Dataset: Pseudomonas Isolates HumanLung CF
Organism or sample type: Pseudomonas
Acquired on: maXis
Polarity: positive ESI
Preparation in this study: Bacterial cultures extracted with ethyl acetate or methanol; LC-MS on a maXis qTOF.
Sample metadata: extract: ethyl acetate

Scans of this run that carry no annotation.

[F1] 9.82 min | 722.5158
+++ (> 50 %): 577.5043; 685.4352. ++ (10–50 %): 385.2343; 576.5016; 578.5125; 686.4391; 718.5307. + (≤ 10 %): 138.1413; 231.9283; 265.2515; 282.2744; 469.3136; 522.9995; 523.5001; 549.5042; 575.5001; 719.5311; 720.5598.

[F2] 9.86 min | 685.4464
+++ (> 50 %): 549.4865. ++ (10–50 %): 239.2354; 683.4324. + (≤ 10 %): 86.9531; 109.1043; 111.1138; 164.0094; 219.2028; 238.1787; 281.1792; 292.2731; 311.2621; 339.2493; 454.2958; 548.4665; 550.4906; 640.4805; 682.3557.

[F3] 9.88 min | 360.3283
+++ (> 50 %): 102.0992; 147.1006; 149.0267; 158.8240; 158.9620; 226.9502; 267.2583; 278.0316; 285.2741; 339.1611; 357.2701. ++ (10–50 %): 358.2361.

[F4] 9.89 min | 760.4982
+++ (> 50 %): 184.0721; 478.2289. ++ (10–50 %): 167.9745; 185.0753; 185.9920; 299.2027; 327.2165; 413.2068; 414.2079; 435.1862; 442.2476; 463.2172; 479.2372; 589.5062; 757.4954; 757.5328; 758.0157; 758.4597.

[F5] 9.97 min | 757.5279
+++ (> 50 %): 184.0730. ++ (10–50 %): 167.9794; 226.9491; 327.2287; 397.2275; 408.1150; 421.2175; 475.7108; 478.2247; 494.3284; 576.5050; 703.9554; 712.3777; 713.3714; 753.3948; 754.5143; 755.4420; 757.5180.

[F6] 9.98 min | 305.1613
+++ (> 50 %): 305.1571. ++ (10–50 %): 142.0980; 303.0981; 303.1310. + (≤ 10 %): 175.0641; 177.1076; 256.2640; 263.0931; 266.1485.

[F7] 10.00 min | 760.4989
+++ (> 50 %): 167.9788; 184.0735; 327.2271; 413.2090; 478.2371. ++ (10–50 %): 185.9859; 414.2130; 441.2328; 456.2413; 463.2273; 479.2362; 522.6544; 645.7435; 717.4507; 757.5062; 757.5450; 758.0273; 758.5159.

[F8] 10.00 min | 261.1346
+++ (> 50 %): 146.0553; 175.0643. ++ (10–50 %): 134.9932; 157.0788; 171.0700; 176.0634; 227.0848; 234.0728; 259.0852; 259.1484.

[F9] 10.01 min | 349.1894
+++ (> 50 %): 157.0838; 160.1280; 215.1420; 218.1819; 281.1226; 307.2655; 314.3249; 347.1575; 347.2559. ++ (10–50 %): 161.1496; 273.2258.

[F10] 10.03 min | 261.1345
+++ (> 50 %): 261.1306. + (≤ 10 %): 130.1664; 136.0750; 139.9857; 147.0670; 175.0011; 175.0592; 176.0714; 188.0735; 218.1615; 259.0749; 259.1125; 259.1453.

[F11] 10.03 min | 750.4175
+++ (> 50 %): 413.2660; 709.3791; 711.3819. ++ (10–50 %): 414.2679; 710.3819; 712.3823. + (≤ 10 %): 189.0139; 301.1416; 302.1380; 315.0698; 360.3214; 401.1194; 415.2742; 575.4951; 683.4194; 694.3438; 695.3449; 713.3860.

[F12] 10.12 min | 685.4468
+++ (> 50 %): 549.4849; 683.4338. ++ (10–50 %): 163.1155; 219.2116. + (≤ 10 %): 99.9773; 111.1187; 164.0188; 207.0365; 281.9370; 282.3013; 311.2522; 313.2752; 347.1222; 507.9081; 524.0378; 529.2750; 603.0715; 683.3095.

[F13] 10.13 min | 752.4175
+++ (> 50 %): 413.2654; 709.3768; 710.3813; 711.3810. ++ (10–50 %): 414.2706; 712.3841. + (≤ 10 %): 146.9993; 190.0181; 412.9444; 441.2927; 520.8135; 533.9727; 653.3216; 655.3162; 693.3514; 694.3500; 695.3526; 749.5688.

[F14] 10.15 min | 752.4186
+++ (> 50 %): 413.2667; 709.3790; 710.3844; 711.3770. ++ (10–50 %): 301.1402; 414.2723; 693.3469; 712.3819; 713.3813; 750.4047. + (≤ 10 %): 360.3158; 415.2657; 416.8875; 578.5136; 653.3189; 654.3093; 694.3441; 695.3519.

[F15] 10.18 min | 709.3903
+++ (> 50 %): 164.0071; 413.2042; 495.2697; 549.4843; 550.4757; 571.4658. ++ (10–50 %): 95.0828; 120.9669; 128.9522; 221.2279; 226.9479; 264.1136; 270.9836; 433.2153; 549.5611; 706.4692; 706.5325; 707.4796.

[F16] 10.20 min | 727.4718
+++ (> 50 %): 184.0701; 685.4306; 686.4330. ++ (10–50 %): 133.0924; 133.1154; 146.9773; 185.0804; 209.1284; 242.9242; 308.1568; 330.2644; 413.2711; 568.3987; 657.3566; 685.3380; 686.5349; 687.4358; 724.5208.

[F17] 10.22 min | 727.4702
+++ (> 50 %): 685.4260; 686.4374; 727.4636. ++ (10–50 %): 134.9977; 135.1156; 184.0718; 226.2338; 226.9518; 229.9146; 240.7247; 292.2354; 385.2321; 481.2680; 657.3505; 687.4188; 687.4726; 708.4435; 725.4272.

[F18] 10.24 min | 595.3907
+++ (> 50 %): 106.9504; 196.1723; 200.9440; 223.1055; 226.9515; 230.9266; 259.1290; 260.1710; 303.2627; 310.3127; 347.1630; 427.8709; 437.2477; 471.2858; 509.2632; 509.4338; 525.3229; 593.7218.

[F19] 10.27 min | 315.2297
+++ (> 50 %): 121.0539; 175.0599; 186.0536; 187.1299; 203.9048; 215.7871; 244.0981; 245.1063; 271.0722; 273.0872; 313.2049; 313.3601.

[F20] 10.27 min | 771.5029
+++ (> 50 %): 195.0038; 769.4978. ++ (10–50 %): 108.0809; 158.9601; 184.0696; 195.0312; 205.2138; 223.8191; 226.9530; 247.2291; 339.3002; 406.9456; 413.2628; 498.9049; 566.8839; 580.7035; 598.4823; 768.5287.

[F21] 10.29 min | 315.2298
+++ (> 50 %): 136.0724; 178.0752; 190.0507; 219.9603; 272.1969; 272.2692; 274.0712; 274.8294; 296.3243; 313.1085; 313.2119.

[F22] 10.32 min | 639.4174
+++ (> 50 %): 151.0311; 226.9479; 245.0816; 255.2330; 263.0738; 283.2515; 283.2783; 296.9071; 311.2983; 312.2904; 398.1200; 451.1906; 459.2947; 533.4164; 570.3082; 571.3018; 572.9532; 637.4074.

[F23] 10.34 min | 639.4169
+++ (> 50 %): 226.9479; 569.3187. ++ (10–50 %): 203.1216; 211.2056; 214.1216; 216.0905; 218.0730; 284.2603; 391.1949; 431.9053; 443.2885; 495.3017; 495.4390; 509.2406; 570.8594; 581.4666; 624.4236; 637.3964.

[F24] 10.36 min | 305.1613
+++ (> 50 %): 286.1755; 303.1023. ++ (10–50 %): 129.8917; 129.9370; 245.1065; 252.7912; 264.9585; 302.1237; 303.1420; 303.1878.

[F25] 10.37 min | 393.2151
+++ (> 50 %): 149.0224; 261.1313; 285.2473; 327.2289; 391.1955; 391.2461.

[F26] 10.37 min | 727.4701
+++ (> 50 %): 727.4592. ++ (10–50 %): 226.9469; 343.9414; 430.9031; 685.4276; 686.4373; 687.4573. + (≤ 10 %): 184.0674; 200.9496; 295.1953; 369.2154; 391.1831; 456.8502; 656.4550; 657.3590; 659.3538; 724.1384; 725.4356.

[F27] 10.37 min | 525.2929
+++ (> 50 %): 525.2875. ++ (10–50 %): 233.1298; 257.1150; 299.0949; 347.1406; 479.2450; 523.5967. + (≤ 10 %): 161.9359; 183.1369; 240.1478; 242.0045; 253.0665; 275.1100; 311.8360; 361.1099; 376.2024; 450.9702; 523.3160.

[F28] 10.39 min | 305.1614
+++ (> 50 %): 303.1038; 303.1400. ++ (10–50 %): 95.8665; 132.0480; 145.1333; 200.0988; 232.9780.

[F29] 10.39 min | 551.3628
+++ (> 50 %): 122.0961; 197.9739; 215.0893; 219.1763; 244.1730; 265.9797; 296.3246; 336.3129; 363.3779; 464.2715; 467.1354; 479.2495; 508.2982; 540.3502; 547.8500; 548.4230; 548.8518; 549.4849.

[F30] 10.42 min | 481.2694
+++ (> 50 %): 145.0711; 149.0279; 151.0728; 214.0723; 273.2193; 322.1083; 335.2048; 351.1785; 411.2200; 413.2803; 414.9363; 421.2095; 441.2882; 463.2820; 478.3835; 479.1584; 479.2455; 479.3486.

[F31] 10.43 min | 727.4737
+++ (> 50 %): 362.9244; 685.4414; 686.4348; 725.8223. ++ (10–50 %): 184.0932; 214.9523; 216.9141; 218.9231; 226.9456; 244.9261; 270.9743; 589.9176; 591.5297; 621.8762; 642.7588; 657.3940; 724.5173; 725.4338.

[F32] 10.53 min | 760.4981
+++ (> 50 %): 760.4868. ++ (10–50 %): 167.9816; 184.0759; 185.9866; 226.9529; 327.2310; 413.2050; 414.2055; 435.1928; 441.2390; 478.2302; 556.8494; 717.4413; 757.4521. + (≤ 10 %): 97.9996; 185.0833; 226.0422; 420.8806.

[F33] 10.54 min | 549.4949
+++ (> 50 %): 135.1202; 200.9495; 283.1173; 336.9295; 390.2154; 422.2670; 482.2606; 483.2491; 483.7547; 508.5625; 536.3011. ++ (10–50 %): 158.9669; 265.2240; 277.2790; 291.2294; 466.2452; 547.3188; 549.4994.

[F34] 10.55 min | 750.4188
+++ (> 50 %): 709.3816; 710.3846; 711.3806. ++ (10–50 %): 712.3852. + (≤ 10 %): 693.3474; 713.3845.

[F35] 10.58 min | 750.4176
+++ (> 50 %): 709.3774. ++ (10–50 %): 710.3818; 711.3807; 712.3829. + (≤ 10 %): 693.3499; 694.3502.

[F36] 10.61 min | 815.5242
+++ (> 50 %): 216.9727; 226.9511; 239.9599; 270.9753; 277.9556; 309.1991; 320.0190; 383.3330; 426.8920; 476.1924; 599.3054; 678.9066; 716.3568; 777.5578; 812.4500; 812.6750; 813.5052; 813.7435.

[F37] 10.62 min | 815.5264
+++ (> 50 %): 815.5146. ++ (10–50 %): 172.1698; 173.0141; 226.9501; 247.9682; 270.9818; 360.7656; 362.9211; 469.2363; 540.8821; 678.9140; 760.4999; 813.5203. + (≤ 10 %): 200.9750; 228.9624; 542.9345; 753.5068; 811.5505.

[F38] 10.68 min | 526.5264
+++ (> 50 %): 270.2780; 283.2630; 526.5205. ++ (10–50 %): 120.9908; 195.0930; 256.9626; 266.9710; 271.2826; 283.7949; 288.2899; 325.9770; 372.0739; 381.1593; 388.8462; 460.9987; 485.2891; 507.6536; 518.3293.

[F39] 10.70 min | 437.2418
+++ (> 50 %): 111.0427; 149.0185; 158.9650; 192.0398; 216.9234; 254.1859; 262.1330; 270.9716; 301.0086; 303.3398; 366.3167; 368.9642; 371.1651; 375.2124; 393.3398; 417.2465; 432.4112; 435.3621.

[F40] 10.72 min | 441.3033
+++ (> 50 %): 171.0648; 172.0786; 175.0222; 203.0793; 217.1048; 232.1318; 263.2419; 273.0583; 315.1639; 327.1775; 339.3962; 371.1798; 386.1472; 395.3662; 406.2083; 406.7338; 439.2406; 439.2832.

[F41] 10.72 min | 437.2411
+++ (> 50 %): 437.2351. + (≤ 10 %): 144.1118; 179.9043; 217.1019; 226.9380; 227.2258; 231.0811; 242.9250; 252.8961; 277.0080; 320.8687; 353.2324; 370.0192; 393.3156; 395.2712; 434.3407; 435.1954; 435.2283.

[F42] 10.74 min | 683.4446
+++ (> 50 %): 157.1236; 164.0070; 164.9221; 183.0616; 226.9527; 350.1313; 394.8713; 422.9055; 547.4755; 613.3408; 663.4345; 679.4949. ++ (10–50 %): 186.9967; 245.1315; 268.9800; 494.2220; 680.4170; 681.3856.

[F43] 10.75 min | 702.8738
+++ (> 50 %): 226.9507; 430.9145. ++ (10–50 %): 90.9707; 158.9621; 163.0341; 184.0717; 362.9209; 371.1011; 427.8874; 498.8961; 566.8895; 624.8315; 625.9013; 632.9045; 699.4084; 700.3804; 700.4677. + (≤ 10 %): 270.9774.

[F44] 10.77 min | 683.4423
+++ (> 50 %): 683.4349. ++ (10–50 %): 226.9492; 681.4235. + (≤ 10 %): 120.9664; 134.9993; 135.1133; 158.9606; 194.0877; 265.9634; 271.0920; 311.2947; 452.2689; 495.2623; 613.3407; 614.3509; 655.2322; 678.5275; 681.4807.

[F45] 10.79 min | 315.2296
+++ (> 50 %): 45.8990; 84.9114; 103.8721; 123.0125; 146.0553; 147.0670; 184.8861; 188.0649; 212.2016; 266.1520; 274.0322; 296.3008; 313.1709; 313.2347; 313.2922.

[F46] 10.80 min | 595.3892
+++ (> 50 %): 173.0770; 320.8811; 525.2838. ++ (10–50 %): 204.1610; 252.9846; 254.1410; 262.0294; 275.7179; 322.9659; 347.1595; 348.1872; 350.0199; 422.0470; 424.2531; 441.2971; 469.4005; 551.7367; 593.2577.

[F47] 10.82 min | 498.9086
+++ (> 50 %): 226.9512. ++ (10–50 %): 158.9652; 294.9364; 362.9370; 495.2887; 496.3239. + (≤ 10 %): 175.0223; 184.8806; 223.7926; 251.2784; 252.1686; 349.1864; 411.1613; 430.9129; 431.2773; 441.3025; 485.3462; 497.3165.

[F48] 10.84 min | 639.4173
+++ (> 50 %): 639.4085. ++ (10–50 %): 283.2616; 284.2599; 309.2800. + (≤ 10 %): 116.9907; 199.0925; 231.1050; 364.9266; 441.2845; 497.3484; 514.2775; 539.3471; 569.3270; 570.3107; 636.5923; 636.7498; 637.4067; 637.5939.

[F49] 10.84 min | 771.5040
+++ (> 50 %): 226.9518. ++ (10–50 %): 97.1017; 158.9623; 195.0003; 227.9550; 311.2633; 362.9233; 430.9082; 441.2994; 455.3039; 498.9045; 562.5709; 566.8848; 577.4963; 634.8674; 706.4313; 709.3978; 769.5002.

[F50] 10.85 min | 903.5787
+++ (> 50 %): 226.9503. ++ (10–50 %): 158.9640; 200.9497; 237.0378; 362.9263; 387.1876; 414.9767; 430.9207; 577.5135; 621.4841; 634.8740; 702.8672; 770.8544; 838.8446; 874.6066; 900.7191; 901.4412; 901.5308.

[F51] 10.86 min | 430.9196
+++ (> 50 %): 226.9516. ++ (10–50 %): 158.9615; 415.2490; 429.1624; 429.2759; 429.3264. + (≤ 10 %): 62.0217; 127.1402; 145.1239; 150.0207; 157.9254; 159.9608; 309.1856; 311.2914; 320.8671; 397.7294; 416.2589; 428.2336.

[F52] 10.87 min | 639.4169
+++ (> 50 %): 283.2632; 283.2888; 301.2194; 311.2918; 363.9286; 430.9149; 432.9322; 458.9586; 540.3047; 553.3038; 591.3785; 636.5858; 637.4012. ++ (10–50 %): 74.0324; 325.0649; 570.7178; 636.4614; 637.6053.

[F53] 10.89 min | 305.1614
+++ (> 50 %): 231.1293; 303.1017; 303.1496. ++ (10–50 %): 54.9020; 171.9167; 235.2614; 240.0586; 252.7915; 256.1495; 302.1378; 303.1778; 303.2109.

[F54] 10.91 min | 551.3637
+++ (> 50 %): 59.0572; 165.0910; 226.9740; 270.9680; 275.1006; 282.2515; 298.3492; 406.9987; 441.3769; 481.2632; 491.2635; 506.2734; 528.1320; 547.3200; 549.3214; 549.4014; 549.4562; 549.8225.

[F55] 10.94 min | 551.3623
+++ (> 50 %): 186.0892; 218.0800; 281.0392; 298.3421; 481.2644; 504.2470; 505.2900; 507.3166; 540.3320; 549.2874; 549.4467. ++ (10–50 %): 135.0025; 333.9455; 348.9523; 393.2009; 435.0664; 460.7972; 481.3166.

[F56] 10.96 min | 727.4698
+++ (> 50 %): 727.4602. ++ (10–50 %): 226.9526; 685.4317; 725.8228. + (≤ 10 %): 135.0025; 183.0159; 195.0898; 244.1699; 329.2065; 510.8764; 591.5422; 613.3365; 634.8683; 657.3684; 686.4341; 723.4886; 725.4400; 725.4899.

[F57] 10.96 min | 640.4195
+++ (> 50 %): 158.9621; 171.0734; 311.2878; 496.4672; 569.3152. ++ (10–50 %): 111.0403; 155.0728; 186.0891; 283.2643; 299.0606; 301.1632; 320.9094; 366.0263; 369.0435; 488.5150; 598.9741; 638.3796; 638.4137.

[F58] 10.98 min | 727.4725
+++ (> 50 %): 226.9492; 685.4360. ++ (10–50 %): 90.9726; 133.0858; 164.0799; 180.1124; 242.9214; 305.8739; 337.2366; 362.9191; 378.1423; 397.4097; 421.1234; 430.9208; 520.8906; 523.1317; 658.5062; 686.4332.

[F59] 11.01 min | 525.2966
+++ (> 50 %): 270.2751; 522.5929. ++ (10–50 %): 283.2598; 289.2028; 311.2878; 317.8976; 369.2958; 421.3112; 438.1552; 458.3614; 492.8208; 518.3145; 521.1450; 522.2963; 522.3766; 522.4720; 523.2136; 523.2659.

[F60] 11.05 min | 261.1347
+++ (> 50 %): 261.1313. + (≤ 10 %): 49.9112; 131.0146; 153.0579; 165.0911; 171.1431; 175.0599; 176.0689; 181.7989; 183.9218; 188.0718; 214.1046; 221.0512; 240.0806; 243.1020; 259.0367; 259.0751; 259.1167.

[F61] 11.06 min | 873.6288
+++ (> 50 %): 455.3130. ++ (10–50 %): 135.0004; 226.9514; 251.0266; 441.2954; 442.2992; 456.3159; 457.3193; 554.8825; 566.8889; 573.4832; 605.8875. + (≤ 10 %): 217.1812; 315.0101; 442.3517; 458.2814; 669.1087; 811.5048.

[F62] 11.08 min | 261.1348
+++ (> 50 %): 261.1315. + (≤ 10 %): 49.0574; 146.9123; 152.9595; 157.1564; 158.8346; 172.8026; 173.0998; 175.0636; 176.0704; 179.9099; 183.2075; 188.0680; 189.0735; 200.1046; 212.1006; 259.0774; 259.1144.

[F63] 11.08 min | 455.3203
+++ (> 50 %): 147.1155; 267.1531; 323.0420; 325.1908; 377.0568; 408.8276; 413.2730; 426.2232; 441.1977; 450.4737; 453.2203. ++ (10–50 %): 248.1976; 295.0253; 389.1681; 396.0752; 420.2797; 453.1677; 453.2754.

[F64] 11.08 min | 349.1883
+++ (> 50 %): 349.1832. ++ (10–50 %): 160.1307; 347.1710. + (≤ 10 %): 135.0166; 160.0480; 170.1529; 206.2477; 208.0690; 216.9292; 218.1755; 226.0370; 260.1588; 280.9864; 291.9643; 332.3486; 346.8030; 347.1267.

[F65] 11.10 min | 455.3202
+++ (> 50 %): 455.3140. + (≤ 10 %): 189.0131; 209.1176; 211.1192; 252.8772; 270.1302; 288.3343; 297.9748; 316.1586; 320.8671; 323.9645; 362.1166; 375.1002; 415.1880; 430.3651; 446.8572; 452.2901; 453.2053.

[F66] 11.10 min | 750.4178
+++ (> 50 %): 709.3814; 711.3774. ++ (10–50 %): 226.9518; 575.5049; 577.5228; 683.4336; 710.3837; 712.3786. + (≤ 10 %): 121.0608; 146.9754; 227.2049; 270.9748; 368.2303; 474.9365; 542.9348; 693.3453; 709.5471; 734.2817.

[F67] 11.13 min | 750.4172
+++ (> 50 %): 709.3785; 711.3808. ++ (10–50 %): 226.9513; 430.9128; 693.3452; 710.3801; 712.3818; 713.3754. + (≤ 10 %): 200.9507; 218.1143; 221.0035; 288.0300; 324.9104; 406.9503; 610.9114; 625.1652; 713.4791; 725.8729.

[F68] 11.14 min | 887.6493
+++ (> 50 %): 455.3133. ++ (10–50 %): 186.9125; 200.9526; 226.9516; 456.3127; 457.2633; 469.2926; 500.1761; 816.5347; 884.7689. + (≤ 10 %): 165.0091; 223.9534; 270.9772; 400.7527; 457.3086; 458.3105; 617.8638; 741.8838.

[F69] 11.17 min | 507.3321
+++ (> 50 %): 507.3300. ++ (10–50 %): 164.9961; 215.0980; 437.2346; 441.2946; 504.5114; 505.3262; 505.5189. + (≤ 10 %): 177.1155; 262.1000; 303.0686; 394.7526; 423.1222; 441.2173; 475.3087; 490.5177; 505.2235; 505.2676.

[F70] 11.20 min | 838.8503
+++ (> 50 %): 226.9493. ++ (10–50 %): 158.9643; 362.9267; 423.3419; 430.9110; 498.8988; 566.8886; 567.8880; 702.8600; 770.8590. + (≤ 10 %): 146.9076; 266.0459; 317.0147; 390.2432; 455.3206; 772.8654; 835.6211; 836.6169.

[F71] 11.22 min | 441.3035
+++ (> 50 %): 114.8549; 173.0823; 226.9499; 275.1169; 307.1595; 363.2492; 416.1571; 438.2447; 439.1681; 439.2367; 439.4058. ++ (10–50 %): 309.2798; 351.1897; 372.6953; 393.3627; 397.2910; 399.1969; 438.3179.

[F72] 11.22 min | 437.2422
+++ (> 50 %): 149.0231; 150.0250; 165.0157; 180.0671; 184.0672; 196.2059; 233.0875; 235.1059; 254.1632; 265.9532; 309.9905; 346.1519; 366.2778; 426.9580; 434.2368; 435.2224; 435.3541. ++ (10–50 %): 435.3071.

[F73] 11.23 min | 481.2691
+++ (> 50 %): 441.2954. ++ (10–50 %): 111.0404; 213.0604; 221.1426; 271.1414; 328.0128; 359.1313; 395.1326; 395.3581; 409.2579; 414.4136; 434.3364; 441.4058; 474.2928; 478.2703; 478.7752; 479.2410; 479.3148.

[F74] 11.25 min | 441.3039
+++ (> 50 %): 169.1314; 171.0048; 190.1551; 271.1117; 275.1067; 347.1703; 349.1714; 355.1154; 371.1525; 438.2400; 439.2458; 439.3404. ++ (10–50 %): 186.0809; 307.0999; 408.1710; 425.3434; 438.4945; 439.2844.
